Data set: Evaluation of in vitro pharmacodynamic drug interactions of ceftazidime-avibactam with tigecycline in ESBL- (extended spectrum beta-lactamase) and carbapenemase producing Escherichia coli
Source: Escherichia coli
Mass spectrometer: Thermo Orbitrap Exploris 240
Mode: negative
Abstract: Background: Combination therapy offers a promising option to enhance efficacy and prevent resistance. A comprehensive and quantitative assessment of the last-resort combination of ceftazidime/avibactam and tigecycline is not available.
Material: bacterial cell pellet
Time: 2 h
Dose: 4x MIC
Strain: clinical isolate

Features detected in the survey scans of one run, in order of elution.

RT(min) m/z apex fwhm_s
12.30 61.0182 2.0e6 4
12.30 73.0296 4.8e5 3
12.33 134.8663 7.4e4 21
12.34 106.0412 9.5e4 3
12.35 61.0182 2.0e6 6
12.35 83.0252 3.8e5 18
12.35 132.8680 2.3e5 11
12.35 250.9818 1.5e5 25
12.35 278.0007 1.1e5 26
12.36 155.0020 5.5e5 9
12.36 562.0482 1.7e5 4
12.36 134.8650 1.3e5 28
12.38 156.9911 4.7e5 20
12.38 393.5422 4.6e5 8
12.38 606.0744 4.0e5 5
12.38 766.1075 2.6e5 9
12.38 208.9348 2.6e5 23
12.38 383.5485 1.9e5 8
12.38 232.0077 1.2e5 9
12.38 788.0896 1.2e5 8
12.38 210.9318 1.0e5 25
12.39 401.5292 1.6e5 9
12.40 273.1207 5.9e5 6
12.40 155.0020 5.3e5 11
12.40 132.8680 2.5e5 5
12.40 255.1101 1.2e5 5
12.41 73.0296 4.9e5 17
12.42 96.9697 9.4e5 2
12.43 129.0195 4.7e5 9
12.43 78.9591 2.6e5 2
12.43 251.0038 8.7e4 7
12.44 272.8834 7.2e5 3
12.44 195.9060 5.2e5 4
12.44 192.9116 1.7e5 4
12.44 246.9553 1.5e5 4
12.44 273.8833 1.3e5 4
12.45 117.0195 3.2e5 44
12.45 294.0499 2.0e5 8
12.45 196.9022 7.2e4 4
12.46 194.9467 1.3e6 2
12.46 352.8619 7.5e4 15
12.46 214.9692 7.3e4 17
12.47 61.0182 2.1e6 5
12.47 182.9971 2.1e5 11
12.47 245.1145 1.8e5 7
12.48 236.9030 1.1e5 9
12.48 196.8891 7.6e4 3
12.49 198.8935 2.3e5 9
12.49 229.0121 1.9e5 8
12.49 434.8649 1.1e5 12
12.49 428.8568 8.5e4 10
12.50 78.9591 1.8e6 10
12.50 292.9237 4.8e5 6
12.50 216.9287 3.4e5 13
12.50 254.9135 3.0e5 10
12.50 412.8830 2.7e5 8
12.50 178.9729 2.6e5 16
12.50 152.9865 2.5e5 6
12.50 198.9181 1.4e5 12
12.50 330.8798 1.3e5 10
12.50 334.8801 1.1e5 7
12.50 158.9256 9.2e4 8
12.50 532.8414 8.6e4 10
12.51 176.9362 2.3e6 8
12.51 197.8952 9.9e5 9
12.51 178.8846 9.3e5 9
12.51 174.9472 6.0e5 6
12.51 194.9008 4.6e5 9
12.51 314.9058 4.2e5 10
12.51 231.0989 3.2e5 6
12.51 213.0883 1.6e5 5
12.51 296.8204 1.4e5 6
12.51 207.9923 1.2e5 10
12.51 278.9499 1.1e5 7
12.51 179.8847 1.1e5 8
12.51 198.9835 1.0e5 11
12.51 328.9375 9.6e4 9
12.51 329.0760 7.5e4 5
12.52 147.0301 1.0e6 4
12.52 184.9859 1.3e5 18
12.54 232.9026 1.1e5 12
12.54 314.8804 7.7e4 11
12.55 174.9472 5.7e5 9
12.56 450.8387 8.6e4 11
12.57 89.0245 3.7e5 45
12.57 65.0146 2.3e5 27
12.57 116.9287 1.7e5 6
12.57 106.0412 1.7e5 2
12.58 152.9865 4.8e5 6
12.58 274.8725 4.2e5 13
12.58 257.9750 1.2e5 5
12.58 336.8879 1.0e5 14
12.58 352.8504 8.8e4 7
12.60 147.0301 9.8e5 4
12.61 61.0182 2.0e6 6
12.64 272.8834 7.9e5 7
12.64 350.8612 9.1e4 6
12.64 234.9139 8.0e4 11
12.65 236.9530 5.1e5 14
12.65 217.0832 1.7e5 5
12.65 273.8833 1.5e5 7
12.66 147.0301 1.0e6 6
12.66 195.9060 5.5e5 11
12.66 116.9287 3.4e5 16
12.66 192.9116 1.9e5 12
12.66 61.9891 1.0e5 4
12.66 314.9305 7.9e4 8
12.67 237.9530 7.8e4 12
12.68 62.7836 2.3e5 2
12.68 196.9024 9.0e4 9
12.69 155.0019 5.8e5 10
12.69 133.9919 1.5e5 21
12.70 191.0200 1.2e6 14
12.70 156.9910 4.2e5 2
12.70 448.0046 2.6e5 8
12.70 205.0355 2.3e5 16
12.70 523.9997 1.2e5 7
12.70 296.0825 8.1e4 19
12.70 268.9162 8.0e4 15
12.71 62.7838 5.6e5 4
12.71 73.0296 4.7e5 9
12.71 603.0037 1.5e5 4
12.71 545.9811 1.4e5 8
12.71 463.9783 1.0e5 8
12.72 61.0181 2.2e6 2
12.72 587.0297 3.5e5 6
12.72 356.1041 1.3e5 23
12.72 685.0064 1.2e5 5
12.73 168.9814 9.5e4 7
12.76 147.0301 9.0e5 3
12.76 618.0853 4.7e5 6
12.76 259.0226 1.3e5 7
12.76 421.9705 8.6e4 6
12.77 420.0222 2.8e5 6
12.77 134.0474 1.4e5 107
12.78 442.0039 9.7e4 6
12.79 233.0781 6.0e5 9
12.79 404.0483 1.1e5 7
12.79 377.0345 9.7e4 5
12.80 73.0296 4.6e5 4
12.80 60.0195 7.9e4 4
12.81 156.9911 4.1e5 9
12.81 124.0197 1.5e5 4
12.81 570.0828 7.2e4 5
12.82 155.0020 5.8e5 13
12.82 284.9869 7.3e4 15
12.83 61.0182 2.1e6 11
12.84 73.0296 4.4e5 6
12.84 246.0277 2.0e5 11
12.84 269.0130 1.9e5 16
12.84 179.0384 1.5e5 31
12.84 246.0339 8.3e4 12
12.86 312.0606 1.9e5 7
12.86 359.0157 9.8e4 5
12.87 219.0625 2.3e5 5
12.93 338.5447 2.2e6 6
12.93 678.0953 5.6e5 6
12.93 339.0465 4.1e5 6
12.93 349.5358 1.2e5 6
12.93 700.0773 8.1e4 6
12.94 73.0296 4.4e5 10
12.94 179.0384 1.6e5 11
12.95 156.9911 4.0e5 9
12.95 259.0227 1.3e5 6
12.96 61.0182 1.9e6 4
12.96 115.0038 1.1e6 4
12.96 314.9308 7.1e4 34
12.97 71.0139 3.7e5 6
12.97 119.0172 2.8e5 22
12.99 115.0039 1.0e6 3
13.00 61.0182 2.0e6 6
13.01 289.0333 4.5e5 6
13.06 172.9582 2.4e5 18
13.07 129.0196 3.7e5 4
13.08 85.0296 1.5e5 9
13.08 374.0635 1.0e5 7
13.09 61.0182 2.0e6 3
13.09 173.0094 8.3e5 6
13.09 313.9313 2.1e5 36
13.09 384.0335 1.5e5 6
13.11 639.1093 6.4e5 6
13.11 189.0520 2.9e5 5
13.11 286.9122 1.4e5 31
13.13 61.0182 1.9e6 2
13.13 156.9911 3.8e5 3
13.13 203.0677 7.6e4 6
13.14 73.0296 4.7e5 11
13.15 235.9538 1.6e5 43
13.16 61.0182 1.9e6 5
13.16 106.0412 1.3e5 3
13.16 242.1513 1.2e5 9
13.17 65.0146 2.0e5 67
13.18 146.9662 4.7e5 26
13.21 179.0384 1.8e5 13
13.21 423.0307 1.6e5 19
13.23 402.9957 1.1e6 7
13.23 424.9777 1.1e5 7
13.24 232.9249 1.1e5 29
13.26 61.0182 1.9e6 3
13.30 155.0020 6.2e5 21
13.32 179.0383 1.7e5 7
13.32 91.0303 8.5e4 102
13.34 460.2055 2.5e5 6
13.34 106.0412 1.3e5 4
13.35 156.9911 4.1e5 16
13.38 61.0182 2.0e6 4
13.39 591.1799 8.6e4 7
13.40 553.2241 5.6e5 6
13.40 73.0296 4.7e5 32
13.40 569.1984 1.9e5 6
13.40 575.2059 1.3e5 8
13.41 61.0182 2.1e6 9
13.41 155.0019 6.7e5 10
13.41 119.0171 2.2e5 22
13.41 265.1176 1.5e5 6
13.43 133.0144 7.2e5 11
13.45 96.9602 1.1e6 3
13.45 483.2213 1.2e5 9
13.45 629.2084 8.2e4 5
13.46 259.0226 3.6e5 6
13.46 223.0475 3.3e5 4
13.47 179.0383 1.7e5 4
13.47 340.9836 9.1e4 3
13.47 356.1722 8.2e4 48
13.48 191.0200 3.5e5 4
13.48 339.0257 2.0e5 3
13.48 149.0093 1.6e5 11
13.48 135.8950 9.7e4 16
13.48 364.0827 9.2e4 5
13.48 486.2209 7.9e4 10
13.49 205.0355 1.4e5 5
13.49 822.9606 1.1e5 12
13.49 216.9096 9.6e4 5
13.49 236.9881 9.2e4 4
13.50 96.9602 1.7e6 4
13.50 134.8948 9.6e5 10
13.52 822.6264 9.2e4 11
13.53 823.2949 8.0e4 10
13.56 156.9911 3.9e5 8
13.56 179.0383 1.6e5 7
13.57 386.0168 1.4e5 8
13.60 61.0182 2.0e6 7
13.60 235.9538 1.8e5 24
13.60 220.9712 7.8e4 43
13.61 250.9818 2.0e5 60
13.61 278.0007 1.8e5 21
13.62 61.0182 1.8e6 3
13.64 146.9662 3.8e5 6
13.65 258.0386 1.5e5 9
13.66 155.0020 6.3e5 6
13.66 313.9312 2.1e5 19
13.66 286.9122 1.5e5 19
13.66 252.9788 8.3e4 24
13.67 232.9249 1.0e5 19
13.68 83.0252 4.1e5 13
13.68 146.9661 3.8e5 5
13.69 184.9859 4.7e5 3
13.72 184.9859 6.1e5 4
13.74 208.9348 4.0e5 25
13.74 517.2266 3.1e5 7
13.76 61.0182 2.0e6 3
13.76 179.0384 1.6e5 17
13.78 83.0252 4.4e5 7
13.78 106.0412 1.5e5 2
13.79 156.9911 3.7e5 8
13.82 808.6228 2.8e5 10
13.84 210.9319 1.5e5 24
13.85 83.0252 4.2e5 4
13.85 794.6191 1.2e5 10
13.86 155.0019 6.6e5 12
13.86 156.9910 3.8e5 15
13.87 340.1131 1.9e5 5
13.87 356.0871 8.6e4 6
13.88 429.0883 5.8e5 20
13.91 119.0171 2.3e5 44
13.91 274.1410 2.2e5 6
13.92 115.0038 1.3e5 6
13.93 236.9881 3.2e5 9
13.94 61.0181 2.3e6 11
13.94 73.0296 4.8e5 16
13.94 106.0412 1.5e5 3
13.95 155.0019 7.0e5 9
13.96 191.0199 8.0e5 9
13.96 427.1240 4.6e5 9
13.96 89.0245 3.9e5 45
13.96 487.1354 1.3e5 7
13.97 505.9886 1.8e6 9
13.97 263.4755 2.3e5 10
13.97 801.3243 1.9e5 7
13.97 97.2931 1.3e5 6
13.97 587.9789 1.0e5 10
13.97 253.1447 8.2e4 8
13.98 61.0181 2.2e6 4
13.98 411.1503 9.8e5 9
13.98 445.0879 5.1e5 6
13.98 779.3423 4.3e5 6
13.98 426.0228 3.4e5 10
13.98 117.0195 1.9e5 11
13.98 149.0093 1.8e5 6
13.98 458.5634 7.4e4 6
13.99 469.1202 1.2e6 4
13.99 489.0932 1.9e5 7
13.99 65.0146 1.9e5 19
13.99 119.0351 7.8e4 43
13.99 817.2985 7.6e4 6
14.00 506.9926 1.8e5 9
14.00 386.1216 1.1e5 6
14.00 78.9591 9.2e4 5
14.00 235.9738 9.0e4 19
14.00 111.0202 8.9e4 376
14.00 234.9759 7.7e4 8
14.01 115.0038 1.7e5 26
14.01 341.1471 1.6e5 6
14.01 235.9917 9.4e4 9
14.01 314.9656 7.2e4 9
14.02 205.0355 2.8e5 14
14.04 344.1467 1.1e5 5
14.04 449.1061 1.1e5 13
14.05 433.1320 1.1e5 13
14.05 527.9704 1.1e5 14
14.06 134.8948 5.5e5 12
14.07 155.0019 7.1e5 6
14.07 136.8919 1.6e5 13
14.08 134.0178 1.4e5 31
14.09 156.9910 3.6e5 5
14.10 236.9530 3.7e5 13
14.10 235.9538 2.3e5 11
14.12 402.0116 1.9e6 8
14.13 423.9935 1.6e5 6
14.13 192.9116 1.2e5 10
14.13 106.0412 1.2e5 6
14.14 184.9859 4.6e5 6
14.14 195.9060 3.0e5 11
14.14 275.0887 2.4e5 6
14.14 273.8833 7.2e4 9
14.15 272.8834 3.3e5 10
14.16 313.9312 2.1e5 9
14.17 208.9348 4.4e5 11
14.17 210.9318 1.8e5 10
14.17 286.9122 1.4e5 9
14.18 141.0171 2.1e6 11
14.19 156.9911 3.6e5 13
14.20 604.0701 3.7e5 5
14.21 173.1046 2.2e6 3
14.21 61.0182 1.9e6 5
14.21 620.0535 3.6e5 6
14.21 402.9956 1.0e5 5
14.21 309.5235 7.3e4 6
14.23 184.9859 5.9e5 20
14.23 73.0296 4.4e5 3
14.25 375.2189 1.5e5 9
14.27 83.0252 4.0e5 10
14.27 261.1278 3.2e5 14
14.27 65.0146 1.8e5 22
14.27 569.3448 1.1e5 7
14.27 575.3650 7.2e4 8
14.28 61.0182 2.1e6 6
14.28 136.0996 6.5e5 9
14.28 381.2390 1.8e5 9
14.28 539.3885 1.0e5 6
14.28 160.0826 9.3e4 13
14.29 178.1214 5.8e5 9
14.29 131.0828 3.3e5 10
14.29 359.2570 1.8e5 7
14.29 162.0982 1.7e5 9
14.29 180.1218 1.7e5 9
14.29 533.3683 1.5e5 6
14.29 353.2368 1.3e5 7
14.29 395.2337 8.5e4 9
14.30 742.0681 4.4e5 7
14.30 277.1017 1.1e5 13
14.31 83.0252 4.2e5 14
14.31 89.0245 3.6e5 5
14.31 106.0412 1.2e5 2
14.32 61.0182 2.0e6 3
14.32 255.1077 1.3e5 15
14.34 133.0144 2.1e6 7
14.34 237.0834 9.1e4 17
14.35 141.0171 1.9e6 2
14.36 68.0143 9.7e4 181
14.37 146.9662 4.8e5 11
14.38 155.0020 6.8e5 9
14.43 146.9662 6.0e5 4
14.43 156.9912 3.3e5 5
14.46 133.0144 1.8e6 2
14.47 61.0182 1.9e6 3
14.47 156.9911 3.5e5 10
14.48 355.9785 7.6e4 14
14.50 61.0182 2.0e6 5
14.52 155.0020 7.2e5 8
14.52 61.9890 1.4e5 4
14.53 133.0144 2.1e6 4
14.53 61.9877 1.4e5 4
14.54 83.0252 4.9e5 14
14.54 106.0412 2.6e5 2
14.54 91.0303 9.4e4 66
14.55 235.9538 2.4e5 18
14.56 61.0182 1.9e6 4
14.56 141.0171 1.9e6 2
14.56 136.8919 1.4e5 14
